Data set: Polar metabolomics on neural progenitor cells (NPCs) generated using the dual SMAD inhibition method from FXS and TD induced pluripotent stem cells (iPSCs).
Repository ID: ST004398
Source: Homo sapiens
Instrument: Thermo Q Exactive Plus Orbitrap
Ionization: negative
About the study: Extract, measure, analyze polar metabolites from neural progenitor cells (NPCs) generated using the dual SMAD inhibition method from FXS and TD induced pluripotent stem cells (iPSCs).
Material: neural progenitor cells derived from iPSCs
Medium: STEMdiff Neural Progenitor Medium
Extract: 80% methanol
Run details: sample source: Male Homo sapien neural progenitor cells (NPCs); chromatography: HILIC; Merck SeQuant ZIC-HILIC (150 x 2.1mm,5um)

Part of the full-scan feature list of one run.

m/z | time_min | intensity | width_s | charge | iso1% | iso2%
200.057 | 9.23 | 4.1e5 | 13 | - | - | -
243.100 | 9.23 | 4.1e5 | 7 | - | - | -
98.035 | 9.23 | 4.0e5 | 16 | - | - | -
135.019 | 9.23 | 4.0e5 | 13 | - | - | -
183.067 | 9.23 | 3.9e5 | 13 | - | - | -
158.035 | 9.23 | 3.9e5 | 10 | - | - | -
199.073 | 9.23 | 3.9e5 | 7 | - | - | -
158.071 | 9.23 | 3.8e5 | 10 | - | - | -
84.019 | 9.23 | 3.7e5 | 11 | - | - | -
199.062 | 9.23 | 3.7e5 | 13 | - | - | -
226.073 | 9.23 | 3.6e5 | 4 | - | - | -
118.003 | 9.23 | 3.6e5 | 7 | - | - | -
156.056 | 9.23 | 3.6e5 | 13 | - | - | -
162.030 | 9.23 | 3.4e5 | 13 | - | - | -
218.068 | 9.23 | 3.3e5 | 10 | - | - | -
142.040 | 9.23 | 3.3e5 | 13 | - | - | -
176.057 | 9.23 | 3.3e5 | 9 | - | - | -
185.046 | 9.23 | 3.3e5 | 7 | - | - | -
126.030 | 9.23 | 3.3e5 | 20 | - | - | -
211.073 | 9.23 | 3.3e5 | 10 | - | - | -
169.051 | 9.23 | 3.2e5 | 11 | - | - | -
100.003 | 9.23 | 3.2e5 | 17 | - | - | -
152.979 | 9.23 | 3.2e5 | 11 | - | - | -
232.084 | 9.23 | 3.1e5 | 7 | - | - | -
155.045 | 9.23 | 3.1e5 | 10 | - | - | -
241.084 | 9.23 | 2.9e5 | 11 | - | - | -
94.040 | 9.23 | 2.9e5 | 9 | - | - | -
143.035 | 9.23 | 2.9e5 | 10 | - | - | -
187.073 | 9.23 | 2.8e5 | 7 | - | - | -
155.035 | 9.23 | 2.8e5 | 11 | - | - | -
153.030 | 9.23 | 2.8e5 | 14 | - | - | -
170.046 | 9.23 | 2.7e5 | 7 | - | - | -
189.041 | 9.23 | 2.7e5 | 11 | - | - | -
188.093 | 9.23 | 2.7e5 | 13 | - | - | -
149.034 | 9.23 | 2.6e5 | 6 | - | - | -
180.077 | 9.23 | 2.6e5 | 11 | - | - | -
79.029 | 9.23 | 2.6e5 | 14 | - | - | -
213.078 | 9.23 | 2.6e5 | 27 | - | - | -
168.040 | 9.23 | 2.6e5 | 11 | - | - | -
123.030 | 9.23 | 2.5e5 | 14 | - | - | -
190.061 | 9.23 | 2.5e5 | 11 | - | - | -
72.992 | 9.23 | 2.5e5 | 14 | - | - | -
141.029 | 9.23 | 2.4e5 | 14 | - | - | -
117.045 | 9.23 | 2.4e5 | 21 | - | - | -
182.046 | 9.23 | 2.4e5 | 7 | - | - | -
224.094 | 9.23 | 2.3e5 | 7 | - | - | -
207.088 | 9.23 | 2.3e5 | 14 | - | - | -
218.104 | 9.23 | 2.2e5 | 11 | - | - | -
220.084 | 9.23 | 2.2e5 | 4 | - | - | -
127.014 | 9.23 | 2.2e5 | 11 | - | - | -
242.105 | 9.23 | 2.2e5 | 7 | - | - | -
206.068 | 9.23 | 2.2e5 | 13 | - | - | -
115.029 | 9.23 | 2.2e5 | 11 | - | - | -
126.018 | 9.23 | 2.2e5 | 28 | - | - | -
251.105 | 9.23 | 2.2e5 | 6 | - | - | -
95.060 | 9.23 | 2.1e5 | 51 | - | - | -
227.105 | 9.23 | 2.1e5 | 7 | - | - | -
112.003 | 9.23 | 2.0e5 | 9 | - | - | -
217.084 | 9.23 | 2.0e5 | 9 | - | - | -
139.014 | 9.23 | 2.0e5 | 16 | - | - | -
203.067 | 9.23 | 1.9e5 | 10 | - | - | -
246.100 | 9.23 | 1.9e5 | 7 | - | - | -
269.116 | 9.23 | 1.9e5 | 9 | - | - | -
267.100 | 9.23 | 1.8e5 | 7 | - | - | -
152.082 | 9.23 | 1.8e5 | 7 | - | - | -
149.082 | 9.23 | 1.8e5 | 10 | - | - | -
234.099 | 9.23 | 1.8e5 | 5 | - | - | -
197.083 | 9.23 | 1.8e5 | 6 | - | - | -
221.068 | 9.23 | 1.7e5 | 4 | - | - | -
192.077 | 9.23 | 1.7e5 | 6 | - | - | -
96.044 | 9.23 | 1.7e5 | 33 | - | - | -
194.056 | 9.23 | 1.7e5 | 9 | - | - | -
84.044 | 9.23 | 1.7e5 | 6 | - | - | -
167.057 | 9.23 | 1.7e5 | 14 | - | - | -
257.079 | 9.23 | 1.7e5 | 7 | - | - | -
231.100 | 9.23 | 1.6e5 | 7 | - | - | -
222.078 | 9.23 | 1.6e5 | 7 | - | - | -
156.040 | 9.23 | 1.5e5 | 9 | - | - | -
214.109 | 9.23 | 1.5e5 | 9 | - | - | -
166.025 | 9.23 | 1.4e5 | 6 | - | - | -
123.066 | 9.23 | 1.4e5 | 6 | - | - | -
188.046 | 9.23 | 1.4e5 | 7 | - | - | -
204.052 | 9.23 | 1.4e5 | 6 | - | - | -
221.104 | 9.23 | 1.4e5 | 6 | - | - | -
215.068 | 9.23 | 1.4e5 | 7 | - | - | -
153.066 | 9.23 | 1.3e5 | 10 | - | - | -
423.040 | 9.23 | 1.8e5 | 7 | - | - | -
402.061 | 9.23 | 1.4e5 | 17 | - | - | -
165.039 | 9.25 | 1.1e6 | 27 | - | - | -
383.047 | 9.27 | 5.9e5 | 15 | - | - | -
90.970 | 9.27 | 2.1e5 | 40 | - | - | -
233.078 | 9.27 | 1.4e5 | 14 | - | - | -
354.021 | 9.28 | 2.5e5 | 5 | - | - | -
323.078 | 9.28 | 2.0e5 | 8 | - | - | -
292.021 | 9.28 | 1.8e5 | 7 | - | - | -
229.084 | 9.30 | 3.5e5 | 14 | - | - | -
230.104 | 9.30 | 2.9e5 | 15 | - | - | -
347.040 | 9.30 | 2.2e5 | 11 | 1 | 10 | -
161.993 | 9.30 | 2.1e5 | 9 | - | - | -
107.060 | 9.30 | 1.6e5 | 13 | - | - | -
